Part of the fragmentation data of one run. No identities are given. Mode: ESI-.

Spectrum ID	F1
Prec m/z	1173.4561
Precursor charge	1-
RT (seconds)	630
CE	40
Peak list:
221.752 : 4102
221.773 : 2496
300.943 : 2563
301.002 : 10000
301.060 : 1692
711.554 : 1952

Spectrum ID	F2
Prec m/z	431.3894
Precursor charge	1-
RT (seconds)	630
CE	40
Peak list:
52.042 : 76
81.034 : 155
114.989 : 96
122.038 : 99
130.983 : 155
149.061 : 157
152.997 : 99
158.978 : 585
160.808 : 73
215.992 : 684
226.969 : 276
300.997 : 235
340.871 : 80
389.378 : 560
431.390 : 10000

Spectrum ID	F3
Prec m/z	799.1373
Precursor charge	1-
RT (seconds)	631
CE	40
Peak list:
112.985 : 1927
286.927 : 1191
301.001 : 10000
648.380 : 1362
703.765 : 1233
711.120 : 2505

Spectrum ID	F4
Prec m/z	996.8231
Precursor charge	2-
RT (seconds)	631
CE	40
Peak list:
164.705 : 2605
236.673 : 2708
243.288 : 2344
294.721 : 2666
300.966 : 5703
301.008 : 10000
306.337 : 2443
710.586 : 5952
861.017 : 2952
1067.723 : 2664

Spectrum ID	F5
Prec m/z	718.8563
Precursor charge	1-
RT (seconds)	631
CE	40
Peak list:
78.958 : 4670
152.995 : 2698
195.047 : 1512
255.235 : 4036
256.239 : 4180
257.243 : 2352
300.994 : 10000
710.904 : 2449

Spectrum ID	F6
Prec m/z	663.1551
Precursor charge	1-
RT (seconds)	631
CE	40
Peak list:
50.046 : 1779
112.985 : 10000
135.123 : 1810
246.975 : 1896
255.236 : 8433
268.839 : 2133
300.968 : 5098
301.010 : 8276
316.281 : 1737
391.213 : 2578
459.218 : 6357

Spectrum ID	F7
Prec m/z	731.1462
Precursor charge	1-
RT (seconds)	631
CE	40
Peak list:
112.986 : 4355
255.237 : 3752
300.994 : 10000
459.216 : 1724
689.807 : 1570

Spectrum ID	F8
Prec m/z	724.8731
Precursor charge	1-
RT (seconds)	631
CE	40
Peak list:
112.986 : 8091
145.002 : 2301
171.103 : 3240
218.131 : 5151
218.157 : 10000
300.993 : 3562
332.043 : 2144
395.307 : 2612
416.790 : 2493
461.346 : 2321

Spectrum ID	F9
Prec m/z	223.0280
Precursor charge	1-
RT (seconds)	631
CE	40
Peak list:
74.990 : 778
93.000 : 231
112.986 : 51
116.996 : 50
149.009 : 797
182.990 : 85
202.994 : 102
206.997 : 375
223.028 : 10000

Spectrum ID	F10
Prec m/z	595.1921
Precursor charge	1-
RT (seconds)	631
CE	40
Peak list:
78.958 : 403
112.985 : 7690
152.995 : 1692
180.974 : 693
248.962 : 499
255.233 : 10000
301.009 : 611
323.220 : 1820
391.226 : 3076
459.213 : 5020

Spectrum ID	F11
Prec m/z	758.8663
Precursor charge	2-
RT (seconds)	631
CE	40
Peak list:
129.137 : 1536
134.357 : 1795
152.994 : 3691
171.102 : 8344
172.104 : 2137
194.115 : 1627
241.011 : 4359
255.233 : 4828
256.236 : 3777
259.022 : 1724
269.661 : 1787
300.261 : 1748
301.001 : 10000
403.202 : 2008
507.049 : 1941
711.170 : 3668
726.395 : 6500

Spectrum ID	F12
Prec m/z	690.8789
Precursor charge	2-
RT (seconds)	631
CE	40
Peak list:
161.202 : 4458
219.092 : 4512
221.745 : 8735
221.767 : 7642
245.112 : 4714
300.964 : 10000
300.970 : 8154
301.010 : 5674
301.027 : 4521
369.804 : 4751
602.054 : 5576
1331.318 : 5156

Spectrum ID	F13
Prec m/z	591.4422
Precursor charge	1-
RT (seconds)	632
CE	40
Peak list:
74.942 : 292
78.959 : 338
104.929 : 287
105.034 : 349
112.984 : 3354
114.990 : 1048
133.029 : 2581
177.020 : 622
238.865 : 304
248.964 : 1277
250.967 : 749
301.007 : 1068
318.954 : 751
576.418 : 1979
591.443 : 10000

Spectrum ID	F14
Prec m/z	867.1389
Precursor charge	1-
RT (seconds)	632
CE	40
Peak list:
78.005 : 844
215.200 : 10000
300.984 : 2233
324.923 : 903
416.201 : 1109
515.067 : 1021
647.579 : 1082
670.661 : 826

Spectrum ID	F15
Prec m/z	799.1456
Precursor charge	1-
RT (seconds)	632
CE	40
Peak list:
59.989 : 3352
221.743 : 9272
221.764 : 8975
300.973 : 10000
301.020 : 5073
301.033 : 5322

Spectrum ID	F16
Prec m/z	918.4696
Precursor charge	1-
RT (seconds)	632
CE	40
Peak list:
66.413 : 1126
76.670 : 947
111.659 : 1005
131.737 : 1062
155.679 : 961
173.334 : 994
216.584 : 10000
300.999 : 1996
818.981 : 1082

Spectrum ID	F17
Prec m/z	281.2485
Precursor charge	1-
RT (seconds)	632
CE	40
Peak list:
240.993 : 108
281.249 : 10000

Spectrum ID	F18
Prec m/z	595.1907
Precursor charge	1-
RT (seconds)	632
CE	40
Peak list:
78.958 : 717
112.985 : 7012
152.995 : 1370
180.974 : 423
248.963 : 537
255.233 : 10000
300.979 : 1081
323.225 : 1213
391.226 : 3550
459.214 : 4919

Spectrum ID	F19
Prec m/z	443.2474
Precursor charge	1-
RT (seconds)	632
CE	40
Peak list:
102.956 : 4812
112.984 : 1162
170.944 : 975
238.931 : 2052
301.003 : 1010
359.154 : 10000
427.216 : 5161
443.248 : 2542

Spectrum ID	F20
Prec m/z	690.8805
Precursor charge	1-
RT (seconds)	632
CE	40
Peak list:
200.069 : 1265
288.037 : 1292
300.985 : 10000
364.006 : 1288
397.993 : 1304
632.167 : 1501

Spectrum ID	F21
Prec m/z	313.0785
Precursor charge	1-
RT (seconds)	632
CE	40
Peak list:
74.990 : 2793
78.958 : 407
91.021 : 10000
93.001 : 980
252.990 : 584
273.000 : 488
300.994 : 2783

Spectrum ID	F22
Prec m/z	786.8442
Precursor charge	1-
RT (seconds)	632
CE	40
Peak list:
58.010 : 2349
221.744 : 5322
221.765 : 5010
300.940 : 2140
301.002 : 10000
301.067 : 2456
428.445 : 2661
438.873 : 2289

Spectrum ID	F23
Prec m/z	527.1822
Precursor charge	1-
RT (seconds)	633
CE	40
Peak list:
112.985 : 3054
152.995 : 1676
214.191 : 3799
255.233 : 10000
300.978 : 878
323.220 : 1519
391.226 : 3948
459.213 : 3899

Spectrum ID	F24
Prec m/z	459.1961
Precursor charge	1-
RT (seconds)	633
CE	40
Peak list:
152.995 : 1776
255.233 : 10000
391.226 : 5176

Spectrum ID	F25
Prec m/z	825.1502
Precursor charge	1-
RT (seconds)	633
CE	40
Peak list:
112.985 : 1422
154.146 : 1145
156.052 : 1089
300.983 : 10000
343.053 : 1310
662.692 : 1311
710.244 : 2280
710.365 : 1501

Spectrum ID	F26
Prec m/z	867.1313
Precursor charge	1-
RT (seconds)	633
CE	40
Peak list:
292.811 : 1478
300.978 : 10000
456.048 : 1991
466.399 : 1714
710.221 : 2715

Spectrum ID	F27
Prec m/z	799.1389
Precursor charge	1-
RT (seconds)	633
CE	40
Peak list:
115.070 : 4448
155.118 : 5146
252.965 : 5015
300.982 : 10000
654.843 : 5576

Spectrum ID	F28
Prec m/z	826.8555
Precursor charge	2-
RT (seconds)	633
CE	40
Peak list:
144.247 : 825
153.481 : 923
221.729 : 972
221.752 : 1705
221.773 : 1220
221.803 : 986
279.233 : 10000
300.624 : 1016
300.994 : 3628
349.011 : 1013
590.572 : 994
600.627 : 1027
657.496 : 937
766.541 : 8643

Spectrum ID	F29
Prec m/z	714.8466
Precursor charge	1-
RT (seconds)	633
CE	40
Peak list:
78.958 : 3093
152.995 : 3914
214.015 : 1702
255.233 : 10000
301.000 : 483

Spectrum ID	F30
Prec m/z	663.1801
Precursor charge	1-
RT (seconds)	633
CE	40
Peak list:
112.986 : 3030
121.979 : 1171
255.235 : 2876
300.998 : 10000
459.216 : 1700

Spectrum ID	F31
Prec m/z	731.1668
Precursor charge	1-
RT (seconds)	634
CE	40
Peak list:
56.047 : 2230
78.958 : 2338
255.238 : 6523
300.967 : 3909
301.008 : 10000
315.900 : 2183
528.176 : 2352
710.574 : 2986

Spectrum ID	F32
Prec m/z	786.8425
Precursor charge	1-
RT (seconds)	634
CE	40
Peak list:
124.098 : 2052
300.971 : 10000
301.015 : 6738
710.835 : 5703

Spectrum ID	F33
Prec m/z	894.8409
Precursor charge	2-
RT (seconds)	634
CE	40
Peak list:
206.642 : 1231
264.046 : 1553
276.394 : 1467
299.946 : 1367
300.981 : 10000
392.868 : 1340
597.241 : 1355
656.056 : 1321
710.653 : 3010
1328.359 : 1562

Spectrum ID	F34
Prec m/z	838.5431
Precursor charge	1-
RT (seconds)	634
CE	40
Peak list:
70.033 : 2656
196.077 : 2546
221.748 : 5020
221.768 : 3782
300.977 : 10000
301.034 : 2281
545.762 : 2507
710.645 : 3411

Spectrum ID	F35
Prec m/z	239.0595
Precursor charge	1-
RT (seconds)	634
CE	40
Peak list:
74.990 : 534
91.021 : 735
102.956 : 3237
216.949 : 631
223.028 : 10000

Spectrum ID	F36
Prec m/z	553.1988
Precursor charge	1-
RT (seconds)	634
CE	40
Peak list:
112.985 : 10000
180.973 : 1389
248.961 : 504
281.249 : 5054
300.974 : 589
349.236 : 6406
417.224 : 836

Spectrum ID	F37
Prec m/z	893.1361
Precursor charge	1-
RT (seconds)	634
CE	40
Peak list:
99.063 : 5239
183.854 : 4189
300.966 : 9927
301.006 : 10000
306.339 : 5620
779.565 : 5977

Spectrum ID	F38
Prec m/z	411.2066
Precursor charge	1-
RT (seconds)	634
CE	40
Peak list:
90.971 : 207
118.965 : 1075
146.962 : 339
160.976 : 1361
172.978 : 214
174.993 : 194
201.011 : 177
206.900 : 270
214.786 : 826
214.813 : 803
281.249 : 582
301.007 : 284
361.175 : 428
363.189 : 196
379.185 : 328
381.196 : 1471
383.217 : 398
411.207 : 10000

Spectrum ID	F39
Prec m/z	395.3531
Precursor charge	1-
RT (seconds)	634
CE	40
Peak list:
57.925 : 243
75.013 : 232
102.949 : 621
146.938 : 1207
190.928 : 1065
214.824 : 3003
269.886 : 237
279.235 : 314
281.252 : 522
281.287 : 255
300.990 : 861
327.294 : 305
339.240 : 1351
349.349 : 2769
354.997 : 247
367.233 : 1906
375.006 : 242
395.354 : 10000

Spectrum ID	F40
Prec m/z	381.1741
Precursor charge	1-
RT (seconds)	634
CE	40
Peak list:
96.959 : 554
99.925 : 5342
100.933 : 670
115.920 : 2664
116.927 : 9307
300.990 : 1978
340.987 : 466
381.175 : 10000

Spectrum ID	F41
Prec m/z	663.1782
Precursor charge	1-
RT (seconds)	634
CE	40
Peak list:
112.985 : 3130
206.947 : 1688
255.235 : 2168
300.988 : 10000

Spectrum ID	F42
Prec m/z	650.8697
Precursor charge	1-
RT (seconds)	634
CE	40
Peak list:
104.887 : 3271
221.749 : 6836
221.771 : 6250
301.003 : 10000
321.293 : 3208
404.338 : 3328

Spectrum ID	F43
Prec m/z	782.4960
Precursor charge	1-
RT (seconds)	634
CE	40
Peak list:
78.958 : 1104
151.168 : 911
152.997 : 1653
215.243 : 10000
255.233 : 4590
301.008 : 1471
336.912 : 787
410.456 : 912
512.946 : 983
714.514 : 1588

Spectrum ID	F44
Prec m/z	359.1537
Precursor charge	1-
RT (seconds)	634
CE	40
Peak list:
51.912 : 94
112.986 : 348
130.172 : 98
213.984 : 1065
214.011 : 598
217.075 : 149
222.963 : 245
277.078 : 301
300.999 : 457
318.983 : 156
338.994 : 131
342.968 : 107
357.139 : 226
359.154 : 10000

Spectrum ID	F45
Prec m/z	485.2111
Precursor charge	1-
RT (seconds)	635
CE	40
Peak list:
112.985 : 8843
180.972 : 953
281.249 : 7700
300.985 : 645
349.236 : 10000

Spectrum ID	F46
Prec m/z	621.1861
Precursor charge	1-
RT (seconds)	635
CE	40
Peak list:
94.856 : 637
112.985 : 10000
180.975 : 1440
248.963 : 1764
252.961 : 662
281.249 : 3877
300.970 : 2700
301.014 : 1970
349.236 : 5391
417.229 : 1241
485.218 : 714
487.581 : 730

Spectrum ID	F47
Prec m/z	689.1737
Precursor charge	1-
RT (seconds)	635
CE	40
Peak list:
65.051 : 1213
112.984 : 10000
214.888 : 1242
248.960 : 1532
281.251 : 3083
294.805 : 1278
300.996 : 9517
349.240 : 3682
376.724 : 1393
485.222 : 2026
525.620 : 1576
636.675 : 1493

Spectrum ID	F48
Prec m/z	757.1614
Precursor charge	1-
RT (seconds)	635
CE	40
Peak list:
72.972 : 1976
81.039 : 2612
88.951 : 2012
112.986 : 10000
212.830 : 2174
266.827 : 2399
300.998 : 6157
396.804 : 2505

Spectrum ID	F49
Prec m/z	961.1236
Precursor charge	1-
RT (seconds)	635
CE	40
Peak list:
109.086 : 1852
200.865 : 1991
234.109 : 1920
301.001 : 10000
314.665 : 1823
393.410 : 2498
662.380 : 2119
710.562 : 3040

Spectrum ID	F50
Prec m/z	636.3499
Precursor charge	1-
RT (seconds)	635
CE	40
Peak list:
62.947 : 2690
112.985 : 10000
176.010 : 2703
185.060 : 2925
232.987 : 2898
300.971 : 5420
301.011 : 6948
352.054 : 2854

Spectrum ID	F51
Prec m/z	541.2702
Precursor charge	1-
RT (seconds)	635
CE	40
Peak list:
205.162 : 1188
221.748 : 706
221.769 : 480
300.993 : 1002
473.283 : 10000
481.320 : 540

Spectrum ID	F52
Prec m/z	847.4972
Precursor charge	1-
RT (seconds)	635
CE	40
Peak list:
59.020 : 2598
300.978 : 10000
380.832 : 2771
710.592 : 2759

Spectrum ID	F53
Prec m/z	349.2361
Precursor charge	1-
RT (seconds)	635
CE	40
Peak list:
281.249 : 10000
349.236 : 6519

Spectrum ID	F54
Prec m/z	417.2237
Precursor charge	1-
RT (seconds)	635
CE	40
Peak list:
112.985 : 6255
281.249 : 8120
301.006 : 546
349.236 : 10000

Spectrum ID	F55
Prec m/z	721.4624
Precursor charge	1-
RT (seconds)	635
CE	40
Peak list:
112.986 : 1595
255.235 : 1072
281.249 : 9697
300.973 : 2593
301.016 : 1259
349.237 : 10000
409.504 : 607
514.762 : 569
585.487 : 2507
710.048 : 840
710.171 : 1270

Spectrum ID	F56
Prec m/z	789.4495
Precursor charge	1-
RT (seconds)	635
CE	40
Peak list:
93.941 : 934
112.986 : 4355
159.103 : 1075
281.249 : 8833
300.994 : 10000
349.237 : 8379
578.222 : 1003
585.493 : 1710
710.828 : 2859

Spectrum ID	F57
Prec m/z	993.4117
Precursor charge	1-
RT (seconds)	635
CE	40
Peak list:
112.986 : 1202
144.153 : 1052
162.083 : 1082
281.252 : 1986
300.986 : 10000
349.242 : 1172
462.979 : 1136
497.694 : 1238
710.445 : 2065
710.564 : 1732

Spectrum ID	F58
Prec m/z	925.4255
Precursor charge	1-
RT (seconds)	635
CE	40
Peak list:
112.985 : 1553
151.919 : 1130
268.193 : 1151
281.253 : 2732
300.976 : 10000
301.017 : 2676
349.241 : 1719
534.798 : 1292
596.709 : 1206
653.097 : 1243
712.360 : 3633

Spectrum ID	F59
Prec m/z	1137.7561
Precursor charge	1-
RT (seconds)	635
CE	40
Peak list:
78.959 : 2112
223.004 : 1043
241.013 : 1228
255.237 : 3645
279.237 : 3154
300.992 : 4258
542.861 : 956
833.520 : 10000
1053.922 : 834

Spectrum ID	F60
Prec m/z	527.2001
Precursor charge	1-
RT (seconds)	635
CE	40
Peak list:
112.986 : 2764
152.996 : 1249
158.979 : 657
213.760 : 2427
213.790 : 764
221.741 : 1329
221.763 : 1421
255.233 : 10000
300.989 : 1711
336.369 : 720
391.227 : 3962
459.214 : 3818

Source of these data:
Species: Triticum aestivum
MS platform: Thermo Q Exactive HF-X Orbitrap
Sample: extract: 80% methanol; material: grain; method: negative polarity, C18; strain: Zhoumai 22; chromatography: Reversed phase; Thermo Hypersil GOLD C18 (100 x 2.1mm, 1.9um); sample source: wheat grains
Project: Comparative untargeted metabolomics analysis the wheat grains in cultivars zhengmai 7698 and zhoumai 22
